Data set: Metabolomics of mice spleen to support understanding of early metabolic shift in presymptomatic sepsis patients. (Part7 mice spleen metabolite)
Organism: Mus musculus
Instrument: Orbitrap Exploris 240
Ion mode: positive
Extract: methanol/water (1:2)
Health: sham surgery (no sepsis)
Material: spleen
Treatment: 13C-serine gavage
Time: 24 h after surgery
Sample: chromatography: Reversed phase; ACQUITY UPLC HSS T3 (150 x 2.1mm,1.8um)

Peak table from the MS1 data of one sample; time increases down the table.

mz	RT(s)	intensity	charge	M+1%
186.076	186	3.3e5	1	12
72.081	187	1.4e6	-	-
204.087	187	8.7e5	1	10
349.208	187	6.3e5	1	15
89.964	187	5.8e5	-	-
173.092	187	5.4e5	1	7
118.086	190	9.0e5	-	-
212.113	190	3.8e5	1	11
163.060	190	2.8e5	1	9
275.135	191	9.2e5	1	10
89.964	191	7.0e5	-	-
117.959	193	1.6e6	-	-
290.171	194	1.9e6	1	13
203.103	196	7.0e5	1	11
221.113	197	1.4e6	-	-
173.092	197	4.1e5	1	8
74.060	197	3.5e5	-	-
330.693	197	3.5e5	2	31
278.117	200	9.5e5	1	11
73.969	201	4.0e5	-	-
549.100	201	4.0e5	1	23
251.106	202	7.0e5	1	11
266.075	202	6.2e5	1	10
441.111	207	4.0e5	1	18
69.045	207	3.6e5	-	-
246.145	209	2.1e6	1	10
240.095	209	4.5e5	1	9
129.066	209	3.6e5	1	6
218.113	209	3.0e5	1	7
304.161	210	2.3e6	1	11
72.081	211	8.4e5	1	6
201.087	211	7.5e5	1	11
152.057	212	9.8e5	1	6
72.081	213	1.3e6	1	4
205.118	213	1.3e6	1	10
107.070	214	2.8e5	1	4
221.113	216	1.9e6	-	-
203.103	216	3.4e5	1	9
89.964	219	7.1e5	-	-
118.086	220	8.9e5	-	-
248.124	221	8.5e5	1	10
136.062	221	8.1e5	1	5
317.193	221	4.0e5	1	13
264.873	222	2.9e5	-	-
186.058	224	5.5e5	1	10
69.045	224	3.8e5	-	-
135.969	225	3.8e5	-	-
89.964	226	7.8e5	-	-
86.096	226	7.6e5	-	-
116.107	229	1.6e6	1	8
87.100	229	1.1e6	1	4
232.027	229	9.4e5	1	9
448.210	229	5.1e5	1	22
578.297	229	3.2e5	1	29
69.070	230	6.6e5	1	5
447.202	230	5.5e5	-	-
317.116	230	4.4e5	1	16
231.097	230	3.8e5	1	11
249.108	231	4.1e5	1	11
218.114	233	4.2e5	1	8
118.086	234	9.0e5	-	-
218.139	234	5.8e5	1	11
89.964	236	7.5e5	-	-
69.045	238	3.6e5	-	-
374.215	238	3.2e5	1	16
375.235	239	8.6e5	1	15
296.124	240	4.3e5	1	13
242.089	241	3.8e5	1	7
118.086	242	1.6e6	1	6
143.118	242	4.6e5	1	7
141.158	242	1.2e6	-	-
104.071	242	6.4e5	1	5
95.153	242	6.1e5	1	6
260.172	244	1.7e6	1	10
89.964	245	6.4e5	-	-
150.055	246	6.1e5	1	9
69.045	246	4.3e5	1	4
86.096	247	1.3e6	-	-
168.065	247	5.6e5	1	9
219.098	248	5.8e5	1	12
161.092	249	6.4e5	1	10
277.024	250	2.9e5	1	11
232.027	251	1.9e6	1	8
448.210	251	1.5e6	1	21
345.224	251	1.4e6	1	15
317.116	251	1.2e6	1	16
80.049	251	1.1e6	-	-
578.297	251	7.4e5	1	29
894.406	251	5.7e5	1	43
502.130	251	4.6e5	2	47
764.316	251	4.6e5	1	30
154.084	251	3.1e5	-	-
633.224	251	3.0e5	1	41
87.100	251	2.1e6	1	3
447.202	251	1.1e6	-	-
363.121	251	7.6e5	1	18
763.311	251	5.8e5	-	-
474.666	251	4.2e5	2	90
221.095	253	8.6e5	1	9
347.204	253	4.2e5	1	11
